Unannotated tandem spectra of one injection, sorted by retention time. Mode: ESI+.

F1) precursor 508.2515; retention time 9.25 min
MAJOR (> 10 %)	295.109 313.116 331.088 332.125 396.298 462.177 472.234 488.200 489.252 490.155 491.175
MINOR (≤ 10 %)	177.058 296.118 314.042 387.031 411.187 447.248 463.125 471.236 473.187 476.202 492.157

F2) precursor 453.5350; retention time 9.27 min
MAJOR (> 10 %)	187.118 188.150 197.112 212.112 226.126 227.133 355.199 356.215
MINOR (≤ 10 %)	175.101 199.109 201.122 213.087 214.128 225.095 239.117 269.174 283.203 296.248 297.176 337.172 357.181 435.321

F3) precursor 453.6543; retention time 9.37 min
MAJOR (> 10 %)	187.086 188.094 212.100 226.058 227.094 297.174 355.201 356.186
MINOR (≤ 10 %)	175.163 197.091 201.095 213.062 225.065 228.126 241.120 254.108 269.102 337.150 435.068 435.330 436.294 437.240

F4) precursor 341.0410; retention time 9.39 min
MAJOR (> 10 %)	155.143 186.187 200.120 201.201
MINOR (≤ 10 %)	184.120 186.990 198.124 202.116 203.081 214.897 241.084 243.136 263.136 266.959 269.156 278.178 295.321 310.228 312.203 322.061 324.165 326.272

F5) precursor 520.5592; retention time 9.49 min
MAJOR (> 10 %)	184.043 502.286 503.248
MINOR (≤ 10 %)	185.062

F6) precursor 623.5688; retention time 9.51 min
MAJOR (> 10 %)	294.996 369.131 423.197 424.181 441.235 442.227 477.204 478.196 495.214 496.213 551.099 552.171 553.076 569.215
MINOR (≤ 10 %)	277.087 368.893 376.086 460.251 481.366 570.231 576.170 588.303

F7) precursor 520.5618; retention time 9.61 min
MAJOR (> 10 %)	184.033 502.302 503.287
MINOR (≤ 10 %)	185.100 236.034 294.115 501.304 504.263 506.147 511.178

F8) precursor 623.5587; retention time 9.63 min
MAJOR (> 10 %)	349.081 369.137 423.167 424.205 477.199 478.192 495.199 507.192 551.127 552.133 569.196 570.181 589.227 592.345 593.302 594.218 604.247 605.198 606.141 606.335 607.219 621.340

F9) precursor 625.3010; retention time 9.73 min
MAJOR (> 10 %)	299.133 349.126 350.110 419.157 469.110
MINOR (≤ 10 %)	192.979 229.132 263.036 312.972 347.094 348.124 351.100 420.174 421.165 468.144 470.086 471.193 605.280

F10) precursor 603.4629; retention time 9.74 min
MAJOR (> 10 %)	217.104 251.102 261.172 277.144 293.098 307.094 327.136 335.131 337.129 353.161 354.156 371.155 397.226 429.195 473.201 491.136 583.349 584.148 584.364 584.933 585.225 587.279

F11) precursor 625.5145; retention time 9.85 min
MAJOR (> 10 %)	349.100 350.083 393.141 419.145 420.202 424.157 469.138 606.232 607.104 607.329 608.248 609.351
MINOR (≤ 10 %)	263.008 299.042 312.914 369.142 370.172 395.187 421.144 468.084 470.155 570.231

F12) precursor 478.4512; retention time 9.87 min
MAJOR (> 10 %)	192.000 192.997 217.997 247.012 247.992 270.019 272.044 286.032 298.034 312.042 336.050 337.255 354.058 355.110 356.099 411.664 430.216 431.270 459.141 460.205 461.136 467.198

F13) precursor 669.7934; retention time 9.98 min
MAJOR (> 10 %)	215.019 243.055 257.190 271.077 287.126 303.114 315.174 331.100 347.091 359.173 375.142 391.077 419.189 420.182 435.179 449.191 463.229 557.234 558.240 597.185 598.269
MINOR (≤ 10 %)	272.181

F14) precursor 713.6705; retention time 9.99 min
MAJOR (> 10 %)	199.114 243.078 271.078 287.071 301.047 303.065 331.098 347.086 375.153 391.221 403.144 419.246 435.169 455.222 463.216 464.237 479.206 480.239 507.224 508.189 601.231 641.311

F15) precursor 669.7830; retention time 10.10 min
MAJOR (> 10 %)	243.078 257.033 271.087 303.040 315.138 331.148 353.075 375.108 419.164 420.126 435.222 463.200 529.139 536.199 557.199 558.068 597.213 611.084 650.375 651.252 652.333 653.281

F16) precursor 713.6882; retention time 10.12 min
MAJOR (> 10 %)	331.090 353.107 375.186 391.207 419.274 463.245 464.244 467.188 479.162 507.305 536.321 601.240 641.359 648.417 649.381 650.328 678.370 693.384 694.117 694.355 695.328 696.369

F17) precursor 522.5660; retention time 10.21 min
MAJOR (> 10 %)	184.026 504.285 505.300
MINOR (≤ 10 %)	184.987 369.178 375.210 395.281 412.268 506.302

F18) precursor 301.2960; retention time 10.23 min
MAJOR (> 10 %)	171.037 177.053 193.147 227.084 244.929 245.104 245.967 253.052 256.270 264.990 271.115 281.159 282.108 283.067
MINOR (≤ 10 %)	149.052 173.022 217.143 231.053 233.177 256.923 258.178 266.148

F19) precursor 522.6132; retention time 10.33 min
MAJOR (> 10 %)	184.031 504.310 505.291
MINOR (≤ 10 %)	506.302

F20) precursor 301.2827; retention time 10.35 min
MAJOR (> 10 %)	137.147 171.995 215.135 240.216 241.127 245.103 255.038 265.110 271.166 281.121 282.043 283.082
MINOR (≤ 10 %)	143.048 159.128 173.209 177.115 189.068 237.085 243.050 253.161 284.283 289.180

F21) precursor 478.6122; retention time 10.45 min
MAJOR (> 10 %)	191.985 203.979 217.960 243.991 246.979 248.011 259.971 270.040 272.047 286.049 312.001 314.047 328.021 336.099 337.130 338.086 354.086 356.093 357.114 460.234 461.212 462.185

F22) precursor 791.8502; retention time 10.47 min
MAJOR (> 10 %)	332.098 391.185 477.194 478.190 646.372 772.435 773.509
MINOR (≤ 10 %)	263.105 333.118 459.207 517.184 533.266 535.227 538.507 647.476 648.384 745.508 771.329 773.158 774.325 775.327 777.742

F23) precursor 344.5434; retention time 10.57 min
MAJOR (> 10 %)	102.099 120.091 300.361 301.283
MINOR (≤ 10 %)	103.111 121.053 243.173 268.330 272.180 282.299 297.147 298.106 324.272 325.103 326.196 327.063

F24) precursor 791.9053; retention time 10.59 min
MAJOR (> 10 %)	332.171 392.177 477.252 478.202 533.340 537.499 605.341 606.443 622.367 646.422 647.426 664.409 719.425 771.449 772.430 774.407
MINOR (≤ 10 %)	250.108 264.096 333.099 755.396 764.475 773.390

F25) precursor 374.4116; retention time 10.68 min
MAJOR (> 10 %)	175.158 346.177 356.173 357.154
MINOR (≤ 10 %)	144.077 170.055 177.174 184.046 187.980 200.016 205.180 231.150 347.233 358.099

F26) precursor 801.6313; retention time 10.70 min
MAJOR (> 10 %)	428.105 741.268 742.266 770.291 771.292 772.280 773.219
MINOR (≤ 10 %)	396.103 398.105 400.092 430.063 553.141 567.063 627.101 632.210 638.157 715.316 739.332 740.221 753.299 769.326 783.331

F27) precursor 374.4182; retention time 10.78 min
MAJOR (> 10 %)	175.160 346.180 356.182 357.209
MINOR (≤ 10 %)	144.060 170.027 177.154 184.075 200.058 205.187 290.070 302.163 347.200

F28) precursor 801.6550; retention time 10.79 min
MAJOR (> 10 %)	428.119 741.294 742.283 769.360 770.304 771.300 772.279 781.436 783.443 784.495
MINOR (≤ 10 %)	398.037 427.139 429.181 430.112 549.463 637.154 740.292 753.365 770.861 773.283 782.253 782.502

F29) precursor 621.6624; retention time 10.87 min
MAJOR (> 10 %)	307.109 308.083 365.108 603.383
MINOR (≤ 10 %)	289.101 309.118 575.371 604.297 605.394

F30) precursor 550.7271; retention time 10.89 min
MAJOR (> 10 %)	236.074 237.037 238.048 273.110 294.102 299.139 343.174 349.093 393.117 395.172 504.334 533.200 534.292
MINOR (≤ 10 %)	295.106 319.991 394.117 398.266 425.223 466.357 467.254 532.132 532.334

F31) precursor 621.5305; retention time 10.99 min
MAJOR (> 10 %)	307.103 308.145 577.208 584.267 585.363 602.346 603.343 604.295 619.410
MINOR (≤ 10 %)	309.109 313.137 365.118 417.041 537.312 545.437 547.313 548.285 551.224 586.302 587.359 602.053 612.384

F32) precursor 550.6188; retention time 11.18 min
MAJOR (> 10 %)	236.056 237.045 294.077
MINOR (≤ 10 %)	180.063 193.086 222.110 238.051 272.159 295.048 381.222 393.114 426.179 448.358 467.227 504.299 505.419 531.265 531.914 532.327 533.201 534.323

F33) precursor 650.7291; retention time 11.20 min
MAJOR (> 10 %)	236.076 294.144 576.293 631.311 632.325
MINOR (≤ 10 %)	237.061 238.067 239.019 464.396 480.355 548.398 575.346 602.219 603.405 604.301 604.517 605.288 613.213 622.322 633.215 633.515 634.393

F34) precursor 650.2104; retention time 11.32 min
MAJOR (> 10 %)	236.113 505.402 523.380 574.339 575.302 576.307 612.298 615.409
MINOR (≤ 10 %)	239.010 435.359 468.359 506.377 524.368 605.369 610.261 613.268 616.391 623.544 630.250 631.452 632.246 633.349

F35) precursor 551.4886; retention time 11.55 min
MAJOR (> 10 %)	167.020 180.062 222.061 223.063 236.052 236.992 238.045 265.110 266.082 294.114 405.357 406.262 423.342 450.290 478.310 490.306 505.352 518.394 532.264 533.211 534.255 535.195

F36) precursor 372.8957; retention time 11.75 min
MAJOR (> 10 %)	120.085 328.311 329.353 346.293 356.136
MINOR (≤ 10 %)	118.113 121.114 147.056 173.144 175.147 184.028 270.136 282.098 283.201 296.271 310.319 311.289 317.283 327.284 344.292 353.211 354.105

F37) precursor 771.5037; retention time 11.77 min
MAJOR (> 10 %)	711.373 712.332 741.388 742.357 743.352
MINOR (≤ 10 %)	511.280 537.257 539.275 565.267 566.244 567.248 568.180 569.227 579.162 595.216 597.173 598.258 713.343 723.356 751.445 753.359 754.312

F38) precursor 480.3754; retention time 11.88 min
MAJOR (> 10 %)	191.983 217.964 232.001 247.995 270.031 288.015 312.055 336.055 338.141 354.136 355.090 356.067 379.296 380.267 419.252 434.345 453.221 460.167 461.156 461.322 462.237 463.280

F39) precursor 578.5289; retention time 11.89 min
MAJOR (> 10 %)	236.048 238.099 294.093 295.057
MINOR (≤ 10 %)	237.096 239.122 272.084 352.096 414.350 415.328 532.329 533.301 558.190 559.362 560.203 561.283 562.246

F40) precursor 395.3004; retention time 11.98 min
MAJOR (> 10 %)	241.121 251.150 253.163 269.168 293.218 307.226 311.198 312.222 325.185 377.277 378.272
MINOR (≤ 10 %)	199.116 211.113 252.122 267.135 271.217 294.147 297.236 308.189 335.239 337.262 375.259

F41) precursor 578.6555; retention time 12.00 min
MAJOR (> 10 %)	208.045 236.061 237.060 238.148 250.072 294.046 334.125 366.115 463.315 531.271 532.346 541.282 551.228 559.228 560.390 561.319 562.219
MINOR (≤ 10 %)	397.371 433.334 534.246 543.253 550.275

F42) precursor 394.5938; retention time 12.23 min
MAJOR (> 10 %)	111.051 128.128 248.218 258.219 269.133 276.303 300.317 316.296 318.279 318.965 319.188 334.271 335.250 336.237 337.234 358.298 360.265 361.266 362.303 375.268 376.228 377.229

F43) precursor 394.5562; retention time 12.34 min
MAJOR (> 10 %)	111.090 128.126 130.025 251.121 260.121 267.213 268.086 269.173 293.204 309.190 318.304 319.231 323.169 334.293 335.211 336.245 348.224 358.245 360.336 375.259 376.271 377.199

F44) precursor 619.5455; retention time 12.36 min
MAJOR (> 10 %)	308.225 335.113 348.161 366.139 368.122 437.238 485.289 499.323 572.336 573.366 574.325 599.426 600.218 600.436 601.210 602.218 603.285
MINOR (≤ 10 %)	364.198 365.163 590.314 592.323 617.525

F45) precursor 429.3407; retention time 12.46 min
MAJOR (> 10 %)	241.166 285.147 287.167 303.140 305.156 365.327 383.312 384.331 393.273 411.286 412.308
MINOR (≤ 10 %)	269.162 288.173 295.239 299.158 311.297 313.224 327.284 341.213 366.302 394.246 409.269

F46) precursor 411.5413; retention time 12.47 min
MAJOR (> 10 %)	251.189 267.189 269.185 285.171 365.244 375.307 393.252 394.246
MINOR (≤ 10 %)	169.014 191.135 215.112 227.082 241.147 283.196 287.153 295.194 309.170 311.219 327.156 341.224 351.169 366.257

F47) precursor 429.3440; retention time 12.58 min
MAJOR (> 10 %)	285.113 286.119 287.106 303.199 309.317 311.297 383.265 391.258 393.297 409.266 410.276 411.309 412.286
MINOR (≤ 10 %)	241.148 295.190 299.229 304.127 327.236 365.209 382.262 384.291 392.269

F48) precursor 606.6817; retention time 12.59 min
MAJOR (> 10 %)	560.363 561.349 579.339 580.328
MINOR (≤ 10 %)	218.098 264.105 412.372 433.421 562.365 576.363 578.336 588.336 589.288

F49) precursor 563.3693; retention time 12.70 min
MAJOR (> 10 %)	180.963 195.050 225.026 238.933 261.053 272.152 273.194 289.157 313.177 315.211 331.232 332.178 333.222 401.315 431.121 445.179 459.306 518.397 519.370 544.315 545.333 561.331

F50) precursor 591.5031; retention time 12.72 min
MAJOR (> 10 %)	236.060 238.106 294.104 411.358 412.345 429.318 546.445 553.346 554.360 572.391 573.327 574.288 575.336 589.374
MINOR (≤ 10 %)	237.040 293.093 396.178 430.411 461.217 545.228 555.309 571.377

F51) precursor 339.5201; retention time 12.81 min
MAJOR (> 10 %)	303.302 321.283 322.320
MINOR (≤ 10 %)	135.131 163.189 167.142 171.162 177.156 185.142 191.197 199.099 209.166 213.168 219.202 223.170 227.149 237.260 241.102 255.133 269.183 283.202 304.254

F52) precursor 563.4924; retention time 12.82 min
MAJOR (> 10 %)	239.044 272.189 273.214 283.243 297.195 315.145 331.157 332.271 336.119 395.167 432.259 459.254 493.386 502.308 519.212 529.236 544.413 545.031 545.273 546.284 547.233 554.576

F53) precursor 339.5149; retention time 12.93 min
MAJOR (> 10 %)	109.049 177.185 191.234 223.220 242.083 255.202 282.117 284.165 296.073 297.179 303.251 319.153 321.246 322.273
MINOR (≤ 10 %)	195.088 251.183 261.928 277.212 283.244 304.277 310.174 311.242

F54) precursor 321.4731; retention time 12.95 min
MAJOR (> 10 %)	177.188 178.876 195.176 205.172 219.207 293.193 302.216 303.263 304.221
MINOR (≤ 10 %)	109.075 123.120 125.116 135.172 150.135 151.099 163.141 166.209 169.991 242.834 261.309 284.991 305.304

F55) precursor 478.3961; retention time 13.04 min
MAJOR (> 10 %)	191.957 203.974 217.964 226.080 246.971 248.005 270.035 272.026 285.996 298.028 312.016 327.995 336.060 338.146 354.084 355.092 356.109 458.306 459.224 460.153 460.312 461.236

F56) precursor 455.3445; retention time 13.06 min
MAJOR (> 10 %)	231.172 379.253 391.222 392.243 423.279 436.249 437.191 438.203
MINOR (≤ 10 %)	175.063 176.001 217.162 229.109 250.130 294.048 341.144 368.204 369.158 380.281 386.096 424.327 435.369 439.321

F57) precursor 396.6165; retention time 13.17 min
MAJOR (> 10 %)	121.111 128.123 149.068 251.296 262.209 264.248 278.311 311.226 318.274 320.264 321.226 336.235 338.254 360.369 361.357 362.343 363.257 364.322 365.257 377.309 378.352 379.249

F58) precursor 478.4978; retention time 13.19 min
MAJOR (> 10 %)	191.991 208.167 217.934 226.127 246.968 247.974 260.008 270.056 272.081 286.041 298.035 311.955 328.105 336.069 353.155 354.071 355.154 356.094 459.344 460.194 461.291 462.314

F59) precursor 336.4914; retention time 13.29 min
MAJOR (> 10 %)	301.236 302.272 319.281 320.269
MINOR (≤ 10 %)	121.112 123.111 135.116 149.145 163.119 175.149 177.114 189.140 191.181 198.135 203.175 205.121 212.205 217.171 226.204 235.233 238.204 240.220

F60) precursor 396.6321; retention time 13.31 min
MAJOR (> 10 %)	199.096 211.133 225.113 227.171 228.174 251.142 269.116 283.128 293.203 311.135 312.215 318.269 325.298 336.329 337.067 352.323 362.347 364.410 376.286 377.300 378.260 379.360

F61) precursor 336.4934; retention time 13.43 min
MAJOR (> 10 %)	245.189 301.229 319.261 320.316
MINOR (≤ 10 %)	109.088 121.101 128.121 137.130 149.142 161.040 165.139 191.174 193.206 205.131 219.130 222.178 226.206 235.087 240.206 280.219 302.248 318.324

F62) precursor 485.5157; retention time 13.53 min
MAJOR (> 10 %)	206.772 228.245 241.144 255.045 272.010 325.178 338.928 340.241 357.272 380.255 408.242 415.959 419.353 428.178 440.367 450.410 451.273 456.335 457.522 466.301 467.291 481.178

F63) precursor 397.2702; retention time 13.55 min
MAJOR (> 10 %)	241.148 251.135 253.133 269.232 270.216 271.167 293.189 307.188 311.193 312.180 325.218 335.286 377.282 378.311
MINOR (≤ 10 %)	185.136 215.148 223.012 237.165 283.105 294.142 295.177 297.071

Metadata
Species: Fungi
Instrument: amaZon X
Preparation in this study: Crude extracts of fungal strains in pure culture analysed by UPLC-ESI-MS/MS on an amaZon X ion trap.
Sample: setting: root endosphere isolate; method: UPLC-ESI-MS/MS, amaZon X; material: crude extract of pure fungal culture
Project: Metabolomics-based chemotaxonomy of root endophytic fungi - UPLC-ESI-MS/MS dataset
